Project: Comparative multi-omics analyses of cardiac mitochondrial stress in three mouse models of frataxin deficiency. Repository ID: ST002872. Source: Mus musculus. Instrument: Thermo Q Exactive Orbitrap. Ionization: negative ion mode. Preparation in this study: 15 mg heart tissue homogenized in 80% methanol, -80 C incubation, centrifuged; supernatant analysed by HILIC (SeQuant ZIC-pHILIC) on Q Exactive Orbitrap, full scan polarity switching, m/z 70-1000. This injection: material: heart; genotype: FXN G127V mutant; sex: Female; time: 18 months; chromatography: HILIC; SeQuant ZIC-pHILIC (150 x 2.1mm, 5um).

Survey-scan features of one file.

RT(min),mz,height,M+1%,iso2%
9.02,327.129,2.9e4,-,-
9.02,125.900,2.8e4,-,-
9.02,103.046,2.4e4,-,-
9.02,209.024,2.3e4,-,-
9.02,245.007,2.0e4,-,-
9.02,144.045,2.0e4,-,-
9.04,283.028,1.6e5,17,-
9.04,157.050,8.9e4,-,-
9.04,262.069,5.8e4,-,-
9.04,456.995,4.4e4,-,-
9.04,159.102,3.7e4,-,-
9.04,242.052,3.6e4,-,-
9.04,113.061,3.5e4,-,-
9.04,196.025,3.2e4,-,-
9.04,192.066,2.6e4,-,-
9.04,338.056,2.5e4,-,-
9.04,523.020,2.4e4,-,-
9.04,294.083,2.1e4,-,-
9.04,128.030,1.9e4,-,-
9.04,137.940,1.9e4,-,-
9.04,206.030,1.8e4,-,-
9.04,185.057,1.8e4,-,-
9.04,163.051,1.8e4,-,-
9.04,140.072,1.7e4,-,-
9.06,166.072,1.7e5,-,-
9.06,359.014,1.1e5,20,18
9.06,374.992,1.1e5,-,-
9.06,381.009,8.5e4,-,-
9.06,220.996,6.4e4,-,-
9.06,441.017,6.1e4,-,-
9.06,365.031,4.4e4,-,-
9.06,538.997,3.1e4,-,-
9.06,94.925,2.9e4,-,-
9.06,119.031,2.4e4,-,-
9.06,168.041,2.0e4,-,-
9.06,131.054,2.0e4,-,-
9.06,136.015,1.8e4,-,-
9.08,116.972,1.4e5,-,-
9.08,116.928,8.2e4,-,-
9.08,223.020,8.1e4,-,-
